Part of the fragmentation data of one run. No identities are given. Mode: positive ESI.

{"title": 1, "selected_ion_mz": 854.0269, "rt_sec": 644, "data": [[280.2617,44],[308.2566,87],[309.2595,13],[379.2932,31],[423.3196,100],[424.3228,15],[815.0194,37],[815.5203,36],[816.0223,16],[816.5226,5]]}

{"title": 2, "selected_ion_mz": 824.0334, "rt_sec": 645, "data": [[70.0642,5],[280.2617,49],[308.2564,87],[309.2591,10],[379.2931,31],[423.3199,100],[424.3226,21],[815.0179,41],[815.5193,34],[816.0219,19]]}

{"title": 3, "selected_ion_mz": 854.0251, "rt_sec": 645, "data": [[280.2619,48],[308.2567,88],[309.2611,11],[379.2938,31],[423.3202,100],[424.3236,15],[815.0195,37],[815.5202,32],[816.0236,13],[816.5230,6]]}

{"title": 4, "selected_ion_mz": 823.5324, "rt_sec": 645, "data": [[70.0650,7],[280.2620,52],[308.2568,93],[309.2612,12],[379.2937,34],[423.3205,100],[424.3239,18],[815.0215,38],[815.5220,35],[816.0231,15]]}

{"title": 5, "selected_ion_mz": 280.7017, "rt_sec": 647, "data": [[130.0649,3],[143.0711,3],[144.0796,4],[157.0873,3],[158.0957,7],[171.1033,4],[172.1109,3],[194.1422,100],[195.1454,3],[280.7023,29]]}

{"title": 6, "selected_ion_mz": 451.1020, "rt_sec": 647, "data": [[174.1265,26],[194.1421,100],[214.1586,4],[215.1642,4],[224.0394,11],[280.7018,75],[281.2040,30],[281.7053,5],[387.2795,9],[451.1026,15]]}

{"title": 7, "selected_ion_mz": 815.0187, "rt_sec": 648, "data": [[70.0649,5],[280.2619,33],[308.2564,58],[309.2602,8],[379.2938,19],[423.3199,100],[424.3234,20],[502.2962,5],[806.0135,4],[815.0190,17]]}

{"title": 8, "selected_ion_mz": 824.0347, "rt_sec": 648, "data": [[70.0652,24],[84.0817,7],[280.2627,59],[308.2567,100],[309.2617,12],[322.2740,7],[379.2954,19],[423.3210,90],[424.3241,22],[437.3412,15]]}

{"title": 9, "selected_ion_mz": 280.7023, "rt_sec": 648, "data": [[117.0564,4],[130.0638,4],[144.0800,5],[158.0952,13],[171.1026,3],[174.1265,5],[184.1110,4],[194.1423,100],[195.1458,3],[280.7021,44]]}

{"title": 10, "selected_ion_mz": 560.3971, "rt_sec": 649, "data": [[174.1265,42],[175.1295,3],[214.1572,15],[371.2448,3],[372.2536,3],[387.2765,100],[388.2811,20],[560.3962,27]]}

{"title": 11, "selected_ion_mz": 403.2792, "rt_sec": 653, "data": [[57.0698,3],[116.0518,25],[171.1368,27],[172.1142,100],[173.1171,8],[174.1109,2]]}

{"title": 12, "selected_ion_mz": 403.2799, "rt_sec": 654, "data": [[57.0698,5],[116.0525,24],[171.1369,96],[172.1145,100],[172.1403,3],[173.1178,7]]}

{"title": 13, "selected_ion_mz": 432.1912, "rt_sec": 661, "data": [[91.0564,5],[149.0224,56],[211.1221,12],[252.0642,4],[266.0799,7],[268.1907,10],[274.0602,4],[286.0260,7],[302.0581,7],[432.1908,100]]}

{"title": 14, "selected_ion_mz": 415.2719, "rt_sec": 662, "data": [[199.1332,4],[226.1207,8],[227.1280,29],[228.1302,4],[242.1512,19],[243.1585,3],[385.2245,13],[386.2265,3],[399.2419,5],[415.2714,100]]}

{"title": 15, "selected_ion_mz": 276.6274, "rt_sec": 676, "data": [[158.0935,16],[163.0882,10],[167.9927,41],[170.0969,19],[174.1245,10],[178.1125,14],[184.1094,12],[186.1264,24],[193.1348,100],[198.1266,11]]}

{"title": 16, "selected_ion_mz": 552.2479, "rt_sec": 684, "data": [[174.1261,51],[199.1334,23],[212.1432,14],[214.1575,87],[355.2145,42],[371.2459,100],[372.2498,19],[385.2621,57],[386.2646,24],[552.2472,17]]}

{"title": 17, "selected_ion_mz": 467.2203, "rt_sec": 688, "data": [[57.0692,4],[89.0418,3],[116.0525,11],[128.1438,3],[172.1142,22],[204.0860,100],[205.0901,8],[206.0855,5],[263.1301,10],[467.2150,4]]}

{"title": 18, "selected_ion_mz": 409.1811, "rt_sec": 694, "data": [[57.0701,2],[116.0522,32],[128.1419,3],[172.1145,100],[173.1177,7],[174.1108,2],[204.0864,21]]}

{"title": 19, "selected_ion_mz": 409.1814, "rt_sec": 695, "data": [[116.0522,34],[128.1429,2],[172.1144,100],[173.1172,8],[174.1108,3],[204.0863,28],[205.0890,2]]}

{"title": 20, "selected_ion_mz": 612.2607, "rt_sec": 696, "data": [[116.0522,35],[128.1424,2],[172.1147,100],[173.1176,11],[174.1106,3],[204.0863,18],[236.0585,21]]}

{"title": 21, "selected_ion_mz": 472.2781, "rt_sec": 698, "data": [[116.0527,10],[172.1140,22],[173.1175,2],[211.1214,64],[212.1253,6],[253.1684,6],[268.1916,100],[269.1948,14]]}

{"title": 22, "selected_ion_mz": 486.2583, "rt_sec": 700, "data": [[57.0691,10],[116.0521,39],[156.1372,24],[172.1147,100],[173.1169,10],[267.1842,11],[284.1872,8],[298.1482,12],[357.1065,22],[486.2561,8]]}

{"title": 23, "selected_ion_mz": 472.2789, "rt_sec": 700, "data": [[116.0523,5],[172.1146,18],[211.1217,69],[212.1252,7],[253.1680,5],[268.1919,100],[269.1957,15]]}

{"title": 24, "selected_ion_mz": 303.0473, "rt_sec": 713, "data": [[130.9990,19],[149.0109,12],[166.9003,9],[174.1260,13],[218.0119,12],[246.0442,76],[248.0385,18],[280.0318,14],[298.0421,100],[300.0378,34]]}

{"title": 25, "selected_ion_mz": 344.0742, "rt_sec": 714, "data": [[130.9989,12],[246.0441,8],[280.0313,22],[290.0271,7],[298.0424,84],[300.0380,23],[303.0478,32],[321.0583,100],[322.0606,10],[323.0538,37]]}

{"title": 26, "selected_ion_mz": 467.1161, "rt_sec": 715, "data": [[116.0525,26],[128.1426,9],[172.1150,28],[191.9977,6],[205.0067,9],[294.0458,6],[403.1726,100],[404.1761,14],[405.1688,35],[467.1119,20]]}

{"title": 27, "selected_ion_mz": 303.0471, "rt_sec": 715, "data": [[102.9554,7],[130.9995,13],[218.0148,9],[244.0273,9],[246.0443,62],[248.0400,17],[280.0311,8],[298.0422,100],[299.0451,9],[300.0379,25]]}

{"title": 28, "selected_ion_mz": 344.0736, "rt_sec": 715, "data": [[130.9996,14],[246.0428,9],[280.0325,11],[298.0415,90],[299.0439,8],[300.0367,24],[303.0484,17],[321.0581,100],[322.0621,7],[323.0529,34]]}

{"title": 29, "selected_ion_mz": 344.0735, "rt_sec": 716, "data": [[130.9995,13],[246.0445,9],[280.0335,8],[298.0425,84],[300.0380,31],[303.0481,10],[305.0424,9],[321.0588,100],[322.0630,10],[323.0534,37]]}

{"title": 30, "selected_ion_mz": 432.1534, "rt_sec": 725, "data": [[181.0746,3],[213.0470,61],[214.0514,7],[239.0525,3],[241.0773,3],[266.0735,55],[267.0772,7],[297.1413,5],[323.1448,6],[432.1549,100]]}

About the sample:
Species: Streptomyces sp. BRA-346
MS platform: ESI-qQTOF Impact II
Preparation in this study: Ethyl acetate extraction of 7-day cultures in A1 medium, resuspended in DMSO; BEH C18 UPLC, Bruker Impact II qTOF, positive mode, data-dependent MS/MS.
Study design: Streptomyces sp. BRA-346 was grown in A1 medium with chemical elicitors (ampicillin, sodium butyrate, procaine) or without, to test effects on secondary metabolism, especially epoxyketone peptides. Ethyl acetate extracts were profiled by UPLC-MS/MS with blank medium and DMSO controls.
Treatment: no elicitor
Extract: ethyl acetate crude extract
Method: positive mode UPLC-MS/MS
Data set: Streptomyces sp. BRA-346 ChemicalElicitation Sup
Keywords: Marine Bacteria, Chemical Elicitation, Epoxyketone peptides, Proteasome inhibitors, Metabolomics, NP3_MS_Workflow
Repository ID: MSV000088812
